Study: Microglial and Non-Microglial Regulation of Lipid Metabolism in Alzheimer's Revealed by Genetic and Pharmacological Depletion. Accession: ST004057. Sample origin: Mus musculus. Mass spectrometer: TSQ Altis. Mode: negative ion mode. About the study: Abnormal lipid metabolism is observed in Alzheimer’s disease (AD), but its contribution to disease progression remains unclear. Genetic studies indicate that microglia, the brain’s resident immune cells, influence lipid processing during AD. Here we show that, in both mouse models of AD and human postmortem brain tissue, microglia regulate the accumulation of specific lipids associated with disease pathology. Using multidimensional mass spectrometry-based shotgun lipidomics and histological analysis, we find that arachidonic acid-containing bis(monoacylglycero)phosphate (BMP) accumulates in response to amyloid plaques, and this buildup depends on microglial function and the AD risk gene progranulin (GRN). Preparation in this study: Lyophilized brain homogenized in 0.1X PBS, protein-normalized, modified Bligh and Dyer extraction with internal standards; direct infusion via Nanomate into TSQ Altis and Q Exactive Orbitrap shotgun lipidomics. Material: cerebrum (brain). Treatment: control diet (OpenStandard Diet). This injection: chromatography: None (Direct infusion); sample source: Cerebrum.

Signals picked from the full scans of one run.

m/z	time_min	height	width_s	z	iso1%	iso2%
994.7	0.03	1.0e5	4	-	-	-
657.7	0.03	7.1e4	4	-	-	-
983.4	0.03	6.9e4	7	-	-	-
652.1	0.04	6.2e4	3	-	-	-
565.7	0.05	1.0e5	16	-	-	-
664.9	0.05	1.0e5	9	-	-	-
530.3	0.05	7.6e4	3	-	-	-
774.1	0.05	7.2e4	3	-	-	-
785.0	0.06	1.7e5	4	-	-	-
711.0	0.06	1.5e5	3	-	-	-
763.2	0.06	1.1e5	4	-	-	-
922.5	0.06	7.6e4	3	-	-	-
853.4	0.07	1.0e5	10	-	-	-
634.1	0.07	7.8e4	5	-	-	-
974.5	0.07	7.2e4	4	-	-	-
515.0	0.07	6.5e4	5	-	-	-
937.3	0.07	6.4e4	5	-	-	-
741.2	0.07	5.7e4	4	-	-	-
596.2	0.07	5.6e4	4	-	-	-
908.2	0.08	1.1e5	6	-	-	-
843.7	0.08	1.1e5	7	-	-	-
967.4	0.08	8.8e4	10	-	-	-
971.3	0.08	7.0e4	6	-	-	-
587.2	0.08	7.0e4	3	-	-	-
670.6	0.08	6.9e4	4	-	-	-
637.5	0.08	1.3e5	5	-	-	-
639.1	0.08	1.0e5	6	-	-	-
815.8	0.08	9.9e4	7	-	-	-
549.6	0.08	9.9e4	9	-	-	-
508.5	0.08	9.4e4	5	-	-	-
613.0	0.08	9.0e4	6	-	-	-
598.2	0.08	6.4e4	4	-	-	-
548.5	0.08	6.1e4	5	-	-	-
765.4	0.09	1.5e5	3	-	-	-
598.6	0.09	1.3e5	8	-	-	-
823.1	0.09	1.2e5	3	-	-	-
753.1	0.09	1.1e5	5	-	-	-
856.8	0.09	9.9e4	6	-	-	-
653.8	0.09	9.4e4	6	-	-	-
595.3	0.09	9.0e4	8	-	-	-
979.3	0.09	8.6e4	8	-	-	-
802.5	0.09	8.4e4	4	-	-	-
984.0	0.09	7.2e4	3	-	-	-
620.2	0.09	5.8e4	7	-	-	-
683.5	0.10	1.4e5	8	-	-	-
863.3	0.10	1.3e5	5	1	68	-
572.5	0.10	1.2e5	3	-	-	-
937.8	0.10	1.2e5	8	-	-	-
831.1	0.10	1.0e5	4	-	-	-
995.1	0.10	9.2e4	6	-	-	-
931.0	0.10	8.1e4	6	-	-	-
963.9	0.10	7.9e4	5	-	-	-
900.0	0.10	6.3e4	11	-	-	-
842.1	0.11	1.4e5	4	-	-	-
695.4	0.11	1.3e5	10	-	-	-
692.8	0.11	1.2e5	15	-	-	-
532.7	0.11	1.2e5	12	-	-	-
713.4	0.11	1.0e5	2	-	-	-
601.3	0.11	1.0e5	3	-	-	-
914.5	0.11	9.3e4	11	-	-	-
916.9	0.11	8.9e4	3	-	-	-
910.6	0.11	8.7e4	14	-	-	-
954.7	0.11	8.6e4	6	-	-	-
934.0	0.11	8.1e4	4	-	-	-
630.8	0.11	8.1e4	7	-	-	-
987.3	0.11	7.5e4	6	-	-	-
935.4	0.11	7.5e4	4	-	-	-
712.5	0.12	1.3e5	8	-	-	-
649.1	0.12	1.0e5	6	1	55	-
583.4	0.12	9.7e4	5	-	-	-
969.6	0.12	5.9e4	12	-	-	-
873.7	0.13	1.2e5	11	-	-	-
891.6	0.13	1.0e5	8	-	-	-
943.4	0.13	9.7e4	4	-	-	-
968.1	0.13	9.6e4	9	-	-	-
869.0	0.13	9.6e4	3	-	-	-
635.0	0.13	9.3e4	10	-	-	-
874.3	0.13	9.0e4	7	-	-	-
575.2	0.13	8.7e4	4	-	-	-
827.4	0.13	8.0e4	9	-	-	-
878.0	0.13	7.4e4	4	-	-	-
941.2	0.13	7.3e4	6	-	-	-
527.4	0.13	6.5e4	5	-	-	-
707.8	0.13	4.6e4	2	-	-	-
566.7	0.13	1.4e5	16	-	-	-
895.5	0.13	1.2e5	13	-	-	-
977.4	0.13	1.0e5	10	-	-	-
903.0	0.13	9.0e4	7	-	-	-
992.7	0.13	8.5e4	13	1	98	-
988.7	0.13	8.3e4	9	-	-	-
557.7	0.13	7.8e4	7	-	-	-
964.5	0.13	7.2e4	10	-	-	-
755.2	0.13	6.3e4	7	-	-	-
995.6	0.13	5.4e4	4	-	-	-
765.3	0.14	2.0e5	4	-	-	-
594.7	0.14	1.4e5	3	-	-	-
607.2	0.14	1.2e5	8	-	-	-
737.1	0.14	1.2e5	3	-	-	-
813.3	0.14	1.0e5	6	-	-	-
907.6	0.14	1.0e5	7	-	-	-
